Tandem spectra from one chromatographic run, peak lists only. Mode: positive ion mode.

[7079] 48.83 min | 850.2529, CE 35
m/z,intensité
249.156,0.10
267.033,0.37
281.118,0.42
296.882,0.11
325.125,0.05
326.956,0.04
341.171,0.17
355.029,1.00
370.869,0.20
389.085,0.04
407.334,0.06
415.028,0.09
429.027,0.32
445.098,0.35
502.830,0.12
518.884,0.08
576.407,0.10
577.014,0.04
662.427,0.05
707.467,0.04
745.691,0.07
775.332,0.04
782.888,0.05
803.902,0.06
813.959,0.25
814.734,0.41
831.751,0.05
834.629,0.09

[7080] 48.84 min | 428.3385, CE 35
m/z,intensité
146.997,0.01
207.152,0.01
253.147,0.01
267.201,0.01
269.085,0.01
271.253,0.05
281.075,0.01
283.159,0.02
302.290,0.01
341.016,1.00
342.945,0.03
357.959,0.06
381.100,0.02
381.802,0.01
383.395,0.03
385.079,0.01
387.157,0.30
388.170,0.27
397.308,0.05
398.045,0.01
404.013,0.05
404.658,0.11
405.281,0.09
405.978,0.08
410.365,0.02
411.205,0.10
412.451,0.02
413.211,0.02

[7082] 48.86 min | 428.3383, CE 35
m/z,intensité
341.035,0.05
387.219,1.00
411.212,0.01

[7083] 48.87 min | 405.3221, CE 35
m/z,intensité
121.106,0.09
147.075,0.09
154.813,0.18
234.957,0.02
243.269,0.09
293.016,0.10
298.234,0.07
317.222,0.10
319.133,0.07
329.179,0.06
331.128,0.04
338.087,0.09
345.379,0.22
347.168,0.08
360.103,0.11
363.099,0.06
364.236,0.04
374.314,0.10
378.194,0.04
387.327,1.00
388.403,0.19
389.469,0.11

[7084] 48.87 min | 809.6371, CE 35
m/z,intensité
284.052,0.15
295.310,0.11
313.207,0.29
335.113,0.15
446.812,0.17
453.195,0.10
492.457,0.34
507.998,0.13
539.088,0.22
548.519,0.28
550.450,0.09
593.202,0.18
600.861,0.08
669.733,0.15
698.360,0.28
702.595,0.16
711.432,0.27
716.896,0.19
735.752,0.21
739.184,0.10
749.455,0.50
750.138,0.69
761.386,0.20
775.043,0.19
791.963,1.00
793.062,0.48

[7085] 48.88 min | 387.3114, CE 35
m/z,intensité
115.032,0.01
119.024,0.14
133.057,0.13
135.046,1.00
137.150,0.02
151.096,0.15

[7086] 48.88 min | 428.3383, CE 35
m/z,intensité
145.018,0.02
147.145,0.03
247.206,0.02
271.131,0.03
303.366,0.02
325.035,0.01
326.986,0.03
341.181,1.00
349.376,0.01
361.079,0.01
367.217,0.01
382.940,0.03
387.253,0.30
388.315,0.42
393.238,0.01
397.157,0.05
397.805,0.01
398.447,0.01
404.125,0.11
405.135,0.09
405.857,0.20
411.224,0.15
411.925,0.03
413.282,0.02

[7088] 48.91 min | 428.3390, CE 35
m/z,intensité
341.087,0.06
387.188,1.00
403.039,0.02
403.722,0.03
404.660,0.53
409.126,0.01

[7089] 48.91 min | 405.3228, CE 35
m/z,intensité
155.122,0.13
181.166,0.04
197.010,0.03
212.122,0.06
220.271,0.05
223.031,0.04
225.060,0.03
228.096,0.03
264.105,0.04
267.016,0.03
269.336,0.13
295.185,0.04
297.768,0.03
307.331,0.07
331.368,0.07
342.341,0.06
345.665,0.02
349.330,0.07
359.403,0.13
364.846,0.03
369.224,0.02
372.730,0.07
374.391,0.02
375.229,0.05
383.796,0.09
387.254,1.00
388.244,0.81
403.717,0.05

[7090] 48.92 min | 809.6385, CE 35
m/z,intensité
258.761,0.22
363.206,0.35
403.404,0.27
448.099,0.34
455.425,0.29
511.335,0.10
543.110,1.00
548.223,0.10
549.440,0.45
581.840,0.31
585.529,0.39
616.760,0.31
655.962,0.61
665.403,0.49
698.052,0.16
711.240,0.52
739.617,0.32
742.479,0.70
750.563,0.15
757.205,0.32
774.609,0.34
775.358,0.51
795.031,0.12

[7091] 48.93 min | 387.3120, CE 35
m/z,intensité
119.024,0.13
133.049,0.11
135.080,1.00
137.059,0.02
151.033,0.15
175.909,0.01

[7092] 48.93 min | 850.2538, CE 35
m/z,intensité
248.989,0.06
251.004,0.13
265.261,0.06
267.150,0.25
281.201,0.28
284.855,0.04
324.895,0.05
341.034,0.16
342.144,0.07
355.194,1.00
370.730,0.17
428.872,0.17
441.490,0.05
444.954,0.14
488.913,0.04
503.064,0.33
518.849,0.16
524.033,0.04
578.214,0.04
579.112,0.04
681.750,0.03
722.670,0.04
749.261,0.04
770.253,0.06
773.852,0.04
813.897,0.35
814.689,0.48
831.021,0.06

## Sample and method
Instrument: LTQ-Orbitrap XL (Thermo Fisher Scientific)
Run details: blank injection
Title: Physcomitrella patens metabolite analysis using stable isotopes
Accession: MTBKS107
